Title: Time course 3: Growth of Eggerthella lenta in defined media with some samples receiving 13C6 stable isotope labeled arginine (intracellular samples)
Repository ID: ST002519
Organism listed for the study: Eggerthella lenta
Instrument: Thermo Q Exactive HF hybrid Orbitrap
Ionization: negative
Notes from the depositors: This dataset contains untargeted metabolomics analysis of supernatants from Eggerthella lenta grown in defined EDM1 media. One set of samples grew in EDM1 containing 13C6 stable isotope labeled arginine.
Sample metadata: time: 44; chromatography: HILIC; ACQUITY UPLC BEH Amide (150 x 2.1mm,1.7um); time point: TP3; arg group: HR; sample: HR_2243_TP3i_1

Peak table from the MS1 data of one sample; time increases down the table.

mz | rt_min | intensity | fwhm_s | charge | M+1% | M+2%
124.9550 | 1.05 | 3.1e4 | 3 | - | - | -
221.9029 | 1.05 | 3.1e4 | 4 | - | - | -
128.0717 | 1.05 | 3.0e4 | 5 | - | - | -
267.8483 | 1.05 | 2.9e4 | 3 | - | - | -
137.0357 | 1.05 | 2.6e4 | 3 | - | - | -
165.0226 | 1.05 | 2.2e4 | 4 | - | - | -
209.1548 | 1.06 | 7.8e4 | 2 | - | - | -
241.1086 | 1.06 | 7.6e4 | 4 | - | - | -
199.1342 | 1.06 | 5.1e4 | 2 | - | - | -
138.8602 | 1.06 | 4.9e4 | 3 | - | - | -
255.1603 | 1.06 | 4.7e4 | 3 | - | - | -
412.3075 | 1.06 | 4.2e4 | 3 | - | - | -
118.0299 | 1.06 | 3.1e4 | 3 | - | - | -
279.1636 | 1.06 | 2.5e4 | 4 | - | - | -
378.1570 | 1.06 | 2.4e4 | 3 | - | - | -
199.8871 | 1.06 | 2.4e4 | 3 | - | - | -
95.0252 | 1.06 | 2.3e4 | 4 | - | - | -
333.9995 | 1.06 | 1.9e4 | 2 | - | - | -
131.0714 | 1.06 | 1.8e4 | 4 | - | - | -
388.8418 | 1.06 | 1.7e4 | 2 | - | - | -
127.0402 | 1.07 | 8.6e4 | 3 | - | - | -
185.0821 | 1.07 | 6.3e4 | 3 | - | - | -
241.1449 | 1.07 | 6.2e4 | 4 | - | - | -
258.0809 | 1.07 | 3.7e4 | 10 | - | - | -
257.2126 | 1.07 | 3.7e4 | 4 | - | - | -
146.9660 | 1.07 | 3.5e4 | 4 | - | - | -
350.1261 | 1.07 | 2.8e4 | 3 | - | - | -
141.0306 | 1.07 | 2.1e4 | 3 | - | - | -
194.8557 | 1.07 | 1.8e4 | 3 | - | - | -
216.8771 | 1.09 | 1.8e5 | 4 | - | - | -
193.0871 | 1.09 | 1.4e5 | 3 | - | - | -
372.1669 | 1.09 | 1.4e5 | 3 | - | - | -
219.8456 | 1.09 | 4.1e4 | 3 | - | - | -
185.1183 | 1.09 | 1.7e4 | 3 | - | - | -
407.1693 | 1.10 | 1.3e5 | 4 | 1 | 30 | -
99.0453 | 1.10 | 2.1e4 | 6 | - | - | -
155.0715 | 1.10 | 1.7e4 | 4 | - | - | -
150.0019 | 1.10 | 1.6e4 | 4 | - | - | -
745.5491 | 1.11 | 8.0e4 | 3 | - | - | -
156.0126 | 1.12 | 2.2e5 | 9 | - | - | -
353.2008 | 1.12 | 2.1e5 | 2 | - | - | -
426.9684 | 1.12 | 2.0e5 | 3 | - | - | -
411.0788 | 1.12 | 1.9e5 | 3 | - | - | -
96.9697 | 1.12 | 1.8e5 | 3 | - | - | -
66.2886 | 1.12 | 1.8e5 | 3 | - | - | -
531.3043 | 1.12 | 1.5e5 | 2 | - | - | -
746.5519 | 1.12 | 1.2e5 | 3 | - | - | -
413.0791 | 1.12 | 1.2e5 | 3 | - | - | -
87.0088 | 1.12 | 1.0e5 | 15 | - | - | -
452.0823 | 1.12 | 1.0e5 | 3 | - | - | -
96.9602 | 1.12 | 9.9e4 | 6 | - | - | -
186.9038 | 1.12 | 9.2e4 | 3 | - | - | -
397.2273 | 1.12 | 9.1e4 | 2 | - | - | -
220.8144 | 1.12 | 9.1e4 | 3 | - | - | -
307.1586 | 1.12 | 8.2e4 | 5 | - | - | -
381.2318 | 1.12 | 7.8e4 | 3 | - | - | -
423.1641 | 1.12 | 6.8e4 | 5 | - | - | -
75.0088 | 1.12 | 6.2e4 | 7 | - | - | -
337.2061 | 1.12 | 6.2e4 | 3 | - | - | -
115.0400 | 1.12 | 5.1e4 | 10 | - | - | -
79.9576 | 1.12 | 5.0e4 | 4 | - | - | -
88.0041 | 1.12 | 3.4e4 | 48 | - | - | -
183.8485 | 1.12 | 3.0e4 | 5 | - | - | -
401.8857 | 1.13 | 1.8e5 | 2 | - | - | -
339.8809 | 1.13 | 1.8e5 | 2 | - | - | -
210.0596 | 1.13 | 1.7e5 | 4 | - | - | -
130.0510 | 1.13 | 1.4e5 | 22 | - | - | -
411.8549 | 1.13 | 1.3e5 | 2 | - | - | -
293.0045 | 1.13 | 1.0e5 | 2 | - | - | -
361.8724 | 1.13 | 1.0e5 | 2 | - | - | -
102.9336 | 1.13 | 9.9e4 | 6 | - | - | -
281.1431 | 1.13 | 9.7e4 | 2 | - | - | -
210.8674 | 1.13 | 9.1e4 | 6 | - | - | -
288.9005 | 1.13 | 8.4e4 | 6 | - | - | -
283.8561 | 1.13 | 7.9e4 | 4 | - | - | -
237.8864 | 1.13 | 7.4e4 | 8 | - | - | -
392.8960 | 1.13 | 7.2e4 | 4 | - | - | -
288.8838 | 1.13 | 7.2e4 | 3 | - | - | -
375.0214 | 1.13 | 6.4e4 | 2 | - | - | -
365.0736 | 1.13 | 6.3e4 | 3 | - | - | -
353.8406 | 1.13 | 5.6e4 | 2 | - | - | -
261.8647 | 1.13 | 5.6e4 | 2 | - | - | -
104.9290 | 1.13 | 5.4e4 | 3 | - | - | -
333.1357 | 1.13 | 5.4e4 | 4 | - | - | -
277.1844 | 1.13 | 5.2e4 | 2 | - | - | -
225.0172 | 1.13 | 5.1e4 | 2 | - | - | -
172.0980 | 1.13 | 4.9e4 | 8 | - | - | -
303.9137 | 1.13 | 4.4e4 | 3 | - | - | -
190.8781 | 1.13 | 3.8e4 | 10 | - | - | -
401.1228 | 1.13 | 3.5e4 | 4 | - | - | -
141.0016 | 1.13 | 3.3e4 | 10 | - | - | -
212.8643 | 1.13 | 3.3e4 | 6 | - | - | -
185.8453 | 1.13 | 3.2e4 | 3 | - | - | -
171.0663 | 1.13 | 2.6e4 | 4 | - | - | -
345.8941 | 1.14 | 2.1e5 | 4 | - | - | -
130.9442 | 1.14 | 1.8e5 | 6 | - | - | -
393.8939 | 1.14 | 1.7e5 | 4 | - | - | -
98.0248 | 1.14 | 1.3e5 | 8 | - | - | -
351.8437 | 1.14 | 1.1e5 | 4 | - | - | -
231.8850 | 1.14 | 1.0e5 | 3 | - | - | -
275.8244 | 1.14 | 7.3e4 | 4 | - | - | -
260.9164 | 1.14 | 6.9e4 | 6 | - | - | -
224.8271 | 1.14 | 6.2e4 | 9 | - | - | -
129.0194 | 1.14 | 4.8e4 | 6 | - | - | -
184.0075 | 1.14 | 4.7e4 | 11 | - | - | -
73.0295 | 1.14 | 4.2e4 | 5 | - | - | -
277.8213 | 1.14 | 3.6e4 | 4 | - | - | -
146.0460 | 1.14 | 3.5e4 | 4 | - | - | -
159.0859 | 1.14 | 3.3e4 | 7 | - | - | -
119.0349 | 1.14 | 3.1e4 | 7 | - | - | -
96.0092 | 1.14 | 3.1e4 | 15 | - | - | -
165.0558 | 1.14 | 2.5e4 | 9 | - | - | -
318.8715 | 1.15 | 1.1e5 | 4 | - | - | -
199.8052 | 1.15 | 7.1e4 | 5 | - | - | -
123.0088 | 1.15 | 6.9e4 | 18 | - | - | -
222.8301 | 1.15 | 4.8e4 | 9 | - | - | -
328.9042 | 1.15 | 4.6e4 | 4 | - | - | -
186.0022 | 1.15 | 4.1e4 | 7 | - | - | -
133.0507 | 1.15 | 2.6e4 | 8 | - | - | -
118.0510 | 1.16 | 2.0e5 | 48 | - | - | -
255.8224 | 1.16 | 1.9e5 | 5 | - | - | -
257.8195 | 1.16 | 1.9e5 | 6 | - | - | -
197.8081 | 1.16 | 1.6e5 | 7 | - | - | -
227.9820 | 1.16 | 1.3e5 | 5 | - | - | -
296.8922 | 1.16 | 1.2e5 | 5 | - | - | -
326.9037 | 1.16 | 1.2e5 | 5 | - | - | -
195.8110 | 1.16 | 1.1e5 | 6 | - | - | -
347.8896 | 1.16 | 8.8e4 | 4 | - | - | -
113.3243 | 1.16 | 6.2e4 | 6 | - | - | -
91.0196 | 1.16 | 5.6e4 | 14 | - | - | -
277.1450 | 1.16 | 5.3e4 | 3 | - | - | -
277.9065 | 1.16 | 4.3e4 | 6 | - | - | -
291.8987 | 1.16 | 3.1e4 | 14 | - | - | -
227.0419 | 1.16 | 3.1e4 | 3 | - | - | -
187.0976 | 1.16 | 3.1e4 | 7 | - | - | -
68.9858 | 1.17 | 1.9e5 | 5 | - | - | -
333.8387 | 1.17 | 1.5e5 | 5 | - | - | -
68.9971 | 1.17 | 1.3e5 | 2 | - | - | -
68.9980 | 1.17 | 9.0e4 | 4 | - | - | -
68.9992 | 1.17 | 6.3e4 | 4 | - | - | -
112.6480 | 1.17 | 5.8e4 | 6 | - | - | -
228.0702 | 1.17 | 3.8e4 | 21 | - | - | -
133.0668 | 1.17 | 3.4e4 | 7 | - | - | -
202.9981 | 1.17 | 3.3e4 | 4 | - | - | -
137.0244 | 1.17 | 3.1e4 | 9 | - | - | -
360.8579 | 1.17 | 2.8e4 | 4 | - | - | -
126.0309 | 1.17 | 1.9e4 | 5 | - | - | -
238.8584 | 1.18 | 1.6e5 | 5 | - | - | -
214.1451 | 1.18 | 1.3e5 | 3 | - | - | -
240.8555 | 1.18 | 1.2e5 | 4 | - | - | -
335.8358 | 1.18 | 9.6e4 | 5 | - | - | -
263.8821 | 1.18 | 5.3e4 | 4 | - | - | -
143.9389 | 1.18 | 3.7e4 | 19 | - | - | -
341.8981 | 1.18 | 3.6e4 | 4 | - | - | -
114.0196 | 1.18 | 3.0e4 | 16 | - | - | -
148.9427 | 1.18 | 2.9e4 | 9 | - | - | -
320.8645 | 1.18 | 2.7e4 | 6 | - | - | -
364.8743 | 1.18 | 2.1e4 | 7 | - | - | -
108.0455 | 1.18 | 1.8e4 | 6 | - | - | -
275.9062 | 1.20 | 1.1e5 | 18 | - | - | -
307.8564 | 1.20 | 3.8e4 | 6 | - | - | -
219.8456 | 1.20 | 3.1e4 | 4 | - | - | -
282.8413 | 1.20 | 3.0e4 | 8 | - | - | -
493.8202 | 1.20 | 2.0e4 | 8 | - | - | -
360.8814 | 1.21 | 3.2e4 | 9 | - | - | -
163.9137 | 1.21 | 2.7e4 | 7 | - | - | -
214.9367 | 1.21 | 2.7e4 | 5 | - | - | -
284.8382 | 1.21 | 2.3e4 | 4 | - | - | -
239.9038 | 1.22 | 1.3e5 | 5 | - | - | -
141.8680 | 1.22 | 9.3e4 | 7 | - | - | -
191.9285 | 1.22 | 6.0e4 | 5 | - | - | -
209.9190 | 1.22 | 4.7e4 | 9 | - | - | -
221.9030 | 1.22 | 3.7e4 | 6 | - | - | -
190.9180 | 1.22 | 2.9e4 | 6 | - | - | -
341.8359 | 1.22 | 2.0e4 | 5 | - | - | -
182.9887 | 1.22 | 1.8e4 | 5 | - | - | -
245.8950 | 1.23 | 2.0e5 | 8 | - | - | -
180.8997 | 1.23 | 1.2e5 | 7 | - | - | -
197.8899 | 1.23 | 1.2e5 | 5 | - | - | -
162.8391 | 1.23 | 1.1e5 | 9 | - | - | -
136.9098 | 1.23 | 8.0e4 | 7 | - | - | -
313.2388 | 1.23 | 7.9e4 | 2 | - | - | -
165.0226 | 1.23 | 6.8e4 | 5 | - | - | -
186.8977 | 1.23 | 6.7e4 | 5 | - | - | -
185.8658 | 1.23 | 6.6e4 | 7 | - | - | -
190.8804 | 1.23 | 6.2e4 | 6 | - | - | -
103.9203 | 1.23 | 6.1e4 | 8 | - | - | -
90.9881 | 1.23 | 5.4e4 | 15 | - | - | -
226.9093 | 1.23 | 5.3e4 | 8 | - | - | -
182.8966 | 1.23 | 4.2e4 | 6 | - | - | -
146.9067 | 1.23 | 4.2e4 | 13 | - | - | -
63.9926 | 1.23 | 3.8e4 | 3 | - | - | -
129.9758 | 1.23 | 3.4e4 | 3 | - | - | -
247.8926 | 1.23 | 3.4e4 | 6 | - | - | -
172.9579 | 1.23 | 3.3e4 | 8 | - | - | -
205.9234 | 1.23 | 3.2e4 | 7 | - | - | -
161.9137 | 1.23 | 3.2e4 | 7 | - | - | -
165.0750 | 1.23 | 2.6e4 | 8 | - | - | -
124.8912 | 1.23 | 2.6e4 | 4 | - | - | -
170.8710 | 1.23 | 2.5e4 | 4 | - | - | -
212.9994 | 1.23 | 2.4e4 | 7 | - | - | -
95.0251 | 1.23 | 2.2e4 | 6 | - | - | -
60.4752 | 1.23 | 1.9e4 | 4 | - | - | -
190.8885 | 1.23 | 1.8e4 | 3 | - | - | -
66.0098 | 1.23 | 1.8e4 | 3 | - | - | -
379.8660 | 1.23 | 1.8e4 | 6 | - | - | -
185.8959 | 1.23 | 1.7e4 | 5 | - | - | -
163.9082 | 1.23 | 1.7e4 | 3 | - | - | -
202.9290 | 1.23 | 1.5e4 | 4 | - | - | -
101.9411 | 1.23 | 1.4e4 | 4 | - | - | -
224.9090 | 1.24 | 2.1e5 | 5 | - | - | -
248.9220 | 1.24 | 2.0e5 | 6 | - | - | -
195.9060 | 1.24 | 1.6e5 | 5 | - | - | -
212.8852 | 1.24 | 1.5e5 | 6 | - | - | -
163.9288 | 1.24 | 1.3e5 | 6 | - | - | -
349.8675 | 1.24 | 1.3e5 | 5 | 1 | 16 | -
240.9024 | 1.24 | 7.9e4 | 5 | - | - | -
170.8841 | 1.24 | 7.2e4 | 7 | - | - | -
114.9341 | 1.24 | 7.0e4 | 7 | - | - | -
143.8651 | 1.24 | 6.2e4 | 5 | - | - | -
122.8941 | 1.24 | 6.1e4 | 9 | - | - | -
386.8417 | 1.24 | 5.9e4 | 6 | - | - | -
61.9971 | 1.24 | 5.8e4 | 7 | - | - | -
199.0976 | 1.24 | 5.4e4 | 4 | - | - | -
169.0871 | 1.24 | 5.3e4 | 3 | - | - | -
148.0438 | 1.24 | 5.2e4 | 18 | - | - | -
174.9562 | 1.24 | 5.1e4 | 7 | - | - | -
321.8723 | 1.24 | 4.7e4 | 5 | - | - | -
123.9020 | 1.24 | 4.1e4 | 6 | - | - | -
334.8637 | 1.24 | 3.9e4 | 5 | - | - | -
192.9331 | 1.24 | 3.9e4 | 12 | - | - | -
212.1294 | 1.24 | 3.8e4 | 4 | - | - | -
181.0872 | 1.24 | 3.7e4 | 3 | - | - | -
146.9705 | 1.24 | 3.6e4 | 9 | - | - | -
98.9069 | 1.24 | 3.5e4 | 7 | - | - | -
231.8667 | 1.24 | 3.1e4 | 7 | - | - | -
353.8494 | 1.24 | 2.9e4 | 5 | - | - | -
213.9169 | 1.24 | 2.8e4 | 4 | - | - | -
138.8602 | 1.24 | 2.3e4 | 6 | - | - | -
180.9191 | 1.24 | 2.3e4 | 4 | - | - | -
340.8365 | 1.24 | 2.2e4 | 5 | - | - | -
214.0807 | 1.24 | 2.2e4 | 9 | - | - | -
186.9057 | 1.24 | 2.1e4 | 4 | - | - | -
91.0303 | 1.24 | 2.0e4 | 7 | - | - | -
335.8621 | 1.24 | 2.0e4 | 7 | - | - | -
355.8500 | 1.24 | 1.9e4 | 3 | - | - | -
188.8948 | 1.24 | 1.8e4 | 3 | - | - | -
149.9133 | 1.24 | 1.7e4 | 4 | - | - | -
194.0824 | 1.24 | 1.7e4 | 4 | - | - | -
204.9321 | 1.24 | 1.7e4 | 3 | - | - | -
294.8309 | 1.24 | 1.6e4 | 4 | - | - | -
140.9862 | 1.25 | 2.0e5 | 5 | - | - | -
146.9660 | 1.25 | 1.7e5 | 5 | - | - | -
117.9287 | 1.25 | 1.7e5 | 6 | - | - | -
109.0296 | 1.25 | 1.3e5 | 18 | - | - | -
191.8552 | 1.25 | 9.3e4 | 7 | - | - | -
159.8869 | 1.25 | 5.4e4 | 5 | - | - | -
366.8577 | 1.25 | 4.9e4 | 7 | - | - | -
143.0714 | 1.25 | 4.8e4 | 3 | - | - | -
290.8540 | 1.25 | 4.5e4 | 7 | - | - | -
110.9759 | 1.25 | 4.2e4 | 5 | - | - | -
146.9050 | 1.25 | 4.0e4 | 7 | - | - | -
201.1497 | 1.25 | 3.7e4 | 3 | - | - | -
199.8870 | 1.25 | 3.6e4 | 5 | - | - | -
118.9269 | 1.25 | 3.5e4 | 8 | - | - | -
82.9542 | 1.25 | 3.3e4 | 5 | - | - | -
194.9056 | 1.25 | 3.2e4 | 3 | - | - | -
153.9001 | 1.25 | 3.1e4 | 4 | - | - | -
185.9475 | 1.25 | 3.1e4 | 5 | - | - | -
213.8834 | 1.25 | 3.0e4 | 5 | - | - | -
231.9941 | 1.25 | 2.8e4 | 4 | - | - | -
315.8335 | 1.25 | 2.7e4 | 6 | - | - | -
227.1292 | 1.25 | 2.6e4 | 5 | - | - | -
94.9807 | 1.25 | 2.6e4 | 3 | - | - | -
101.9520 | 1.25 | 2.5e4 | 6 | - | - | -
161.8847 | 1.25 | 2.5e4 | 4 | - | - | -
182.9195 | 1.25 | 2.4e4 | 4 | - | - | -
157.9313 | 1.25 | 2.4e4 | 6 | - | - | -
138.9068 | 1.25 | 2.3e4 | 7 | - | - | -
388.8418 | 1.25 | 2.2e4 | 5 | - | - | -
99.0453 | 1.25 | 2.2e4 | 3 | - | - | -
136.0994 | 1.25 | 2.2e4 | 5 | - | - | -
233.1549 | 1.25 | 2.1e4 | 4 | - | - | -
238.9157 | 1.25 | 1.7e4 | 4 | - | - | -
60.4761 | 1.25 | 1.7e4 | 4 | - | - | -
185.0820 | 1.26 | 1.7e5 | 3 | - | - | -
171.0664 | 1.26 | 1.6e5 | 3 | - | - | -
264.9477 | 1.26 | 1.5e5 | 2 | - | - | -
159.1028 | 1.26 | 1.4e5 | 4 | - | - | -
119.0172 | 1.26 | 1.2e5 | 3 | - | - | -
187.1341 | 1.26 | 9.8e4 | 3 | - | - | -
211.0978 | 1.26 | 6.1e4 | 2 | - | - | -
203.9368 | 1.26 | 5.7e4 | 8 | - | - | -
197.0821 | 1.26 | 5.2e4 | 3 | - | - | -
171.1027 | 1.26 | 3.5e4 | 3 | - | - | -
122.0329 | 1.26 | 3.2e4 | 4 | - | - | -
65.0145 | 1.26 | 3.1e4 | 12 | - | - | -
100.9535 | 1.26 | 3.1e4 | 14 | - | - | -
212.0634 | 1.26 | 2.9e4 | 5 | - | - | -
299.2594 | 1.26 | 2.5e4 | 4 | - | - | -
112.0406 | 1.26 | 2.3e4 | 6 | - | - | -
227.0393 | 1.26 | 1.9e4 | 3 | - | - | -
317.8306 | 1.26 | 1.9e4 | 5 | - | - | -
142.9442 | 1.26 | 1.7e4 | 4 | - | - | -
229.9730 | 1.26 | 1.6e4 | 5 | - | - | -
173.1184 | 1.27 | 2.1e5 | 3 | - | - | -
230.9669 | 1.27 | 1.1e5 | 111 | - | - | -
212.0200 | 1.27 | 6.1e4 | 20 | - | - | -
257.1762 | 1.27 | 6.1e4 | 3 | - | - | -
175.9813 | 1.27 | 4.3e4 | 18 | - | - | -
183.8981 | 1.27 | 4.0e4 | 4 | - | - | -
328.2320 | 1.27 | 3.5e4 | 13 | - | - | -
339.8387 | 1.27 | 3.3e4 | 7 | - | - | -
316.9094 | 1.27 | 2.4e4 | 5 | - | - | -
197.9633 | 1.28 | 2.2e5 | 5 | - | - | -
213.9640 | 1.28 | 4.2e4 | 3 | - | - | -
138.0197 | 1.28 | 2.1e4 | 9 | - | - | -
270.2079 | 1.29 | 6.1e4 | 3 | - | - | -
255.9295 | 1.29 | 3.4e4 | 2 | - | - | -
141.0305 | 1.29 | 2.4e4 | 9 | - | - | -
145.9308 | 1.29 | 2.1e4 | 5 | - | - | -
229.1446 | 1.30 | 1.8e5 | 2 | - | - | -
212.8818 | 1.30 | 1.5e5 | 8 | - | - | -
145.0870 | 1.30 | 1.3e5 | 3 | - | - | -
297.9248 | 1.30 | 6.6e4 | 10 | - | - | -
201.1133 | 1.30 | 3.2e4 | 3 | - | - | -
367.9067 | 1.31 | 2.1e5 | 5 | 1 | 18 | -
333.8387 | 1.31 | 1.3e5 | 9 | - | - | -
241.9138 | 1.31 | 1.3e5 | 7 | - | - | -
335.8357 | 1.31 | 9.7e4 | 8 | - | - | -
231.8850 | 1.31 | 4.7e4 | 5 | - | - | -
347.8894 | 1.31 | 4.4e4 | 5 | - | - | -
232.7640 | 1.31 | 2.8e4 | 6 | - | - | -
230.7665 | 1.31 | 2.6e4 | 5 | - | - | -
142.9290 | 1.31 | 2.1e4 | 10 | - | - | -
438.8742 | 1.31 | 2.0e4 | 5 | - | - | -
411.8549 | 1.32 | 1.1e5 | 5 | - | - | -
112.6482 | 1.32 | 9.6e4 | 4 | - | - | -
297.1531 | 1.32 | 9.0e4 | 5 | - | - | -
115.0401 | 1.32 | 6.8e4 | 5 | - | - | -
351.8436 | 1.32 | 6.3e4 | 5 | - | - | -
275.8242 | 1.32 | 5.9e4 | 6 | - | - | -
341.8985 | 1.32 | 4.8e4 | 5 | - | - | -
262.9119 | 1.32 | 3.1e4 | 6 | - | - | -
103.9765 | 1.32 | 3.0e4 | 12 | - | - | -
314.8795 | 1.32 | 2.9e4 | 5 | - | - | -
377.0340 | 1.32 | 2.9e4 | 10 | - | - | -
360.8575 | 1.32 | 2.0e4 | 7 | - | - | -
530.8660 | 1.33 | 2.2e5 | 3 | - | - | -
212.9109 | 1.33 | 1.9e5 | 5 | - | - | -
392.8958 | 1.33 | 1.7e5 | 3 | - | - | -
398.8864 | 1.33 | 1.7e5 | 3 | - | - | -
264.9345 | 1.33 | 1.6e5 | 3 | - | - | -
288.9004 | 1.33 | 1.5e5 | 5 | - | - | -
401.8859 | 1.33 | 1.4e5 | 2 | - | - | -
154.9739 | 1.33 | 1.2e5 | 4 | - | - | -
290.8993 | 1.33 | 8.4e4 | 6 | - | - | -
403.8835 | 1.33 | 6.7e4 | 5 | - | - | -
152.9781 | 1.33 | 6.5e4 | 3 | - | - | -
417.8548 | 1.33 | 5.0e4 | 8 | - | - | -
328.9039 | 1.33 | 5.0e4 | 5 | - | - | -
353.8405 | 1.33 | 4.8e4 | 3 | - | - | -
102.9335 | 1.33 | 4.2e4 | 3 | - | - | -
452.8496 | 1.33 | 4.0e4 | 3 | - | - | -
281.1431 | 1.33 | 3.6e4 | 5 | - | - | -
88.0404 | 1.33 | 3.4e4 | 11 | - | - | -
190.9788 | 1.33 | 3.3e4 | 11 | - | - | -
266.8790 | 1.33 | 2.5e4 | 9 | - | - | -
98.9392 | 1.33 | 2.0e4 | 15 | - | - | -
356.1694 | 1.35 | 1.2e5 | 3 | - | - | -
485.8427 | 1.35 | 6.5e4 | 5 | - | - | -
342.8966 | 1.35 | 5.5e4 | 5 | - | - | -
180.9731 | 1.35 | 4.9e4 | 9 | - | - | -
303.9138 | 1.35 | 4.1e4 | 5 | - | - | -
271.0161 | 1.35 | 3.4e4 | 6 | - | - | -
430.8632 | 1.35 | 3.3e4 | 9 | - | - | -
195.8111 | 1.35 | 3.2e4 | 10 | - | - | -
361.8726 | 1.35 | 3.1e4 | 3 | - | - | -
131.0543 | 1.35 | 2.7e4 | 8 | - | - | -
134.8947 | 1.35 | 2.6e4 | 6 | - | - | -
317.9302 | 1.35 | 2.1e4 | 6 | - | - | -
238.8584 | 1.36 | 1.9e5 | 10 | - | - | -
273.8274 | 1.36 | 3.4e4 | 7 | - | - | -
227.0716 | 1.36 | 2.7e4 | 5 | - | - | -
360.8812 | 1.36 | 2.1e4 | 14 | - | - | -
240.8555 | 1.38 | 1.2e5 | 10 | - | - | -
343.8675 | 1.38 | 3.1e4 | 3 | - | - | -
172.9579 | 1.38 | 1.9e4 | 4 | - | - | -
114.0197 | 1.38 | 1.6e4 | 41 | - | - | -
101.9810 | 1.38 | 1.6e4 | 11 | - | - | -
248.8874 | 1.39 | 4.4e4 | 12 | - | - | -
150.9345 | 1.39 | 1.8e4 | 11 | - | - | -
141.0017 | 1.39 | 1.8e4 | 37 | - | - | -
156.0667 | 1.40 | 6.5e4 | 43 | - | - | -
125.0244 | 1.40 | 3.0e4 | 4 | - | - | -
108.9357 | 1.40 | 2.4e4 | 9 | - | - | -
321.8724 | 1.40 | 2.4e4 | 12 | - | - | -
146.0461 | 1.40 | 2.3e4 | 6 | - | - | -
277.9063 | 1.40 | 2.1e4 | 4 | - | - | -
141.0306 | 1.40 | 2.1e4 | 9 | - | - | -
